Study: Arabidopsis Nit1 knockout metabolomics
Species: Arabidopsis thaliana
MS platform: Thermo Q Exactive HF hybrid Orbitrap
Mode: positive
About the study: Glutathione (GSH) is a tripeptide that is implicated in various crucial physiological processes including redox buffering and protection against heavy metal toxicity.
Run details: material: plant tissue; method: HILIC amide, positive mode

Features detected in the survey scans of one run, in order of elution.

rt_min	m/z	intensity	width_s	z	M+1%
2.62	146.0813	1.2e6	9	-	-
2.62	280.1031	1.1e6	8	-	-
2.63	170.0813	4.6e6	4	1	8
2.63	147.0951	1.8e6	2	-	-
2.63	288.1444	1.4e6	7	-	-
2.63	132.1020	1.2e6	3	-	-
2.65	100.0758	7.7e6	2	-	-
2.65	124.0871	1.1e6	7	-	-
2.65	135.0917	1.5e6	4	-	-
2.65	121.0721	1.2e6	4	-	-
2.66	103.0577	1.1e6	10	-	-
2.67	125.1074	2.7e6	3	-	-
2.67	188.1185	1.2e6	2	-	-
2.69	80.1342	3.4e6	2	-	-
2.70	91.0543	3.0e6	6	-	-
2.71	114.0551	1.2e6	5	-	-
2.72	147.0442	9.0e6	5	-	-
2.72	91.0543	3.4e6	1	-	-
2.72	790.2771	2.4e6	6	1	40
2.72	795.2321	2.1e6	8	1	48
2.72	101.0367	1.5e6	6	-	-
2.72	132.0657	1.2e6	6	-	-
2.72	193.0496	1.2e6	3	-	-
2.73	409.1109	7.5e6	8	-	-
2.73	432.1869	5.7e6	6	1	18
2.73	88.0758	3.4e6	12	-	-
2.73	100.0758	8.1e6	5	-	-
2.73	118.1226	1.1e6	1	-	-
2.74	366.2126	1.6e6	13	-	-
2.75	386.1211	7.4e6	7	-	-
2.75	91.0543	5.5e6	1	-	-
2.75	406.1605	5.3e6	6	-	-
2.75	119.0493	5.2e6	5	1	4
2.75	130.0500	4.9e6	9	-	-
2.75	310.1499	4.3e6	5	-	-
2.75	265.1075	2.7e6	5	-	-
2.75	352.1505	2.6e6	7	-	-
2.75	192.0420	2.5e6	6	-	-
2.75	225.0590	2.2e6	8	-	-
2.75	205.0863	1.8e6	5	-	-
2.75	242.1026	1.7e6	6	-	-
2.75	179.0703	1.6e6	5	-	-
2.75	114.1279	1.5e6	3	-	-
2.75	410.1142	1.5e6	8	-	-
2.75	97.0286	1.4e6	8	-	-
2.75	401.1600	1.3e6	6	1	15
2.75	226.0059	1.3e6	3	-	-
2.75	224.1516	1.3e6	4	-	-
2.75	568.2394	1.2e6	5	-	-
2.75	221.1287	1.2e6	2	-	-
2.75	207.0505	1.1e6	9	-	-
2.75	124.0871	1.1e6	7	-	-
2.75	118.1227	3.9e6	3	1	11
2.75	111.0918	3.0e6	3	-	-
2.77	132.1384	8.1e6	3	1	7
2.77	204.1133	3.1e6	2	-	-
2.78	277.1549	2.2e6	3	1	16
2.78	109.0762	1.4e6	3	-	-
2.78	161.1108	1.8e6	3	-	-
2.79	100.0758	8.1e6	7	-	-
2.79	97.0762	1.1e6	14	-	-
2.80	158.0272	5.8e6	5	1	7
2.81	111.0917	3.1e6	2	1	6
2.81	113.0597	1.5e6	3	-	-
2.81	191.1432	7.4e6	7	-	-
2.81	227.1642	3.1e6	9	1	17
2.81	99.0918	3.0e6	2	-	-
2.81	538.2288	2.4e6	8	-	-
2.81	173.1327	1.3e6	3	-	-
2.82	163.1118	8.5e6	2	1	15
2.83	144.9823	5.7e6	61	-	-
2.83	142.0976	2.7e6	3	1	6
2.83	195.0654	1.3e6	8	-	-
2.83	109.1013	1.3e6	7	-	-
2.83	280.1030	1.1e6	8	-	-
2.83	282.1550	2.4e6	9	-	-
2.83	485.1657	1.8e6	7	1	29
2.83	181.0860	1.3e6	5	-	-
2.83	93.0700	1.3e6	8	-	-
2.83	364.0878	1.2e6	14	-	-
2.83	192.1465	1.1e6	5	-	-
2.84	219.1130	1.3e6	3	1	17
2.85	130.1228	2.4e6	3	1	13
2.86	121.1013	2.1e6	5	-	-
2.86	176.0707	1.7e6	6	-	-
2.87	123.0805	5.9e6	8	-	-
2.87	298.1864	5.1e6	7	1	13
2.87	119.0857	4.9e6	5	1	10
2.87	460.2910	4.0e6	2	1	24
2.87	409.1837	3.0e6	7	1	23
2.87	147.1169	2.3e6	8	1	13
2.87	96.0890	1.3e6	8	-	-
2.87	107.0856	2.0e6	8	-	-
2.88	425.1576	5.2e6	7	1	22
2.88	281.1597	2.5e6	7	1	13
2.88	119.1068	2.1e6	7	-	-
2.88	86.0965	2.0e6	3	-	-
2.88	369.1912	1.7e6	7	1	21
2.88	85.0649	1.2e6	4	-	-
2.89	179.1432	4.7e6	8	-	-
2.89	113.0598	4.6e6	4	1	8
2.89	432.2595	3.7e6	7	1	24
2.89	192.0504	3.2e6	12	-	-
2.89	200.0919	2.8e6	5	1	11
2.89	118.0652	2.7e6	4	-	-
2.89	121.1013	2.2e6	3	1	13
2.89	151.0755	2.1e6	8	-	-
2.89	105.0700	1.4e6	8	-	-
2.89	151.1483	1.3e6	7	-	-
2.89	182.0814	1.1e6	4	-	-
2.89	445.2549	1.1e6	8	1	27
2.90	381.1144	4.4e6	10	-	-
2.90	165.1276	4.0e6	12	1	11
2.90	346.0773	3.9e6	10	-	-
2.90	328.0667	1.6e6	8	1	17
2.90	176.0378	1.4e6	10	-	-
2.91	118.1228	2.9e6	3	-	-
2.92	100.0758	7.5e6	6	-	-
2.92	81.0336	2.8e6	8	-	-
2.95	198.1127	2.0e6	6	-	-
2.95	149.1174	1.5e6	6	-	-
2.95	329.2004	1.4e6	5	1	19
2.96	95.0605	1.4e6	2	-	-
2.97	193.1589	2.8e6	7	1	16
2.97	165.0912	1.2e6	10	-	-
2.98	328.1969	8.8e6	6	-	-
2.98	204.1135	5.8e6	2	1	11
2.98	241.1436	5.0e6	6	1	14
2.98	175.1483	3.7e6	7	1	13
2.98	446.2751	2.0e6	2	1	19
2.98	223.1332	1.8e6	9	-	-
2.98	284.1132	1.7e6	5	1	15
2.98	143.0817	1.3e6	5	-	-
2.98	167.0704	1.3e6	6	-	-
2.98	137.0962	1.1e6	13	-	-
2.98	275.1968	1.1e6	2	-	-
2.98	369.1185	7.4e6	5	1	20
2.98	563.2970	2.0e6	2	1	35
2.98	124.0871	1.9e6	16	1	6
2.98	182.1502	1.7e6	2	-	-
2.98	145.0524	1.5e6	3	-	-
2.98	117.0574	1.3e6	3	-	-
2.98	390.1764	1.2e6	4	1	21
2.99	114.0551	1.7e6	3	-	-
2.99	373.1287	1.3e6	5	1	16
2.99	113.0347	1.3e6	10	-	-
2.99	192.0692	1.1e6	3	-	-
3.00	97.0762	3.0e6	3	-	-
3.00	141.0408	2.9e6	3	-	-
3.00	180.1021	2.0e6	2	-	-
3.00	193.0862	1.4e6	3	-	-
3.00	197.1174	1.4e6	5	1	16
3.00	114.0915	1.3e6	3	-	-
3.00	199.0603	1.2e6	3	-	-
3.00	163.0755	1.1e6	3	-	-
3.01	100.1122	2.9e6	2	-	-
3.02	148.1141	1.8e6	8	-	-
3.03	104.3988	3.0e6	4	-	-
3.03	102.8210	3.8e6	5	-	-
3.03	105.4166	3.8e6	2	-	-
3.03	112.1572	1.1e6	2	-	-
3.04	416.4329	5.4e6	5	-	-
3.04	279.2592	3.4e6	2	-	-
3.05	108.1321	4.0e6	4	-	-
3.05	103.8151	3.6e6	3	-	-
3.05	104.4001	3.4e6	3	-	-
3.10	216.1233	5.0e6	5	-	-
3.10	369.1184	4.2e6	5	1	15
3.10	130.0653	1.6e6	4	-	-
3.10	286.2744	6.4e6	3	1	21
3.10	381.1144	2.6e6	7	-	-
3.10	133.0795	2.1e6	4	-	-
3.10	268.2638	1.8e6	2	1	17
3.10	197.1174	1.4e6	5	-	-
3.10	369.1910	1.2e6	6	-	-
3.11	100.0758	8.6e6	8	-	-
3.11	120.0843	1.6e6	3	-	-
3.13	85.0285	1.8e6	3	-	-
3.13	346.0773	1.7e6	7	-	-
3.13	373.1285	1.6e6	8	-	-
3.13	293.1234	1.2e6	5	-	-
3.13	284.1132	1.1e6	6	-	-
3.13	310.1499	3.6e6	6	-	-
3.13	302.1238	2.2e6	6	1	12
3.13	224.0768	2.2e6	12	-	-
3.13	144.1133	1.7e6	3	-	-
3.13	124.0870	1.2e6	4	-	-
3.13	296.1707	1.1e6	9	-	-
3.13	426.1761	1.1e6	7	-	-
3.15	242.0872	2.8e6	15	-	-
3.15	85.0761	2.6e6	3	-	-
3.15	127.0391	1.4e6	7	-	-
3.16	99.0918	3.2e6	3	-	-
3.17	175.0603	6.8e6	6	1	8
3.17	193.0498	6.0e6	7	1	12
3.17	176.0378	1.6e6	21	-	-
3.17	173.1326	1.2e6	14	-	-
3.17	192.0504	1.1e6	11	-	-
3.17	132.0656	1.1e6	8	-	-
3.18	355.1027	9.6e6	7	1	16
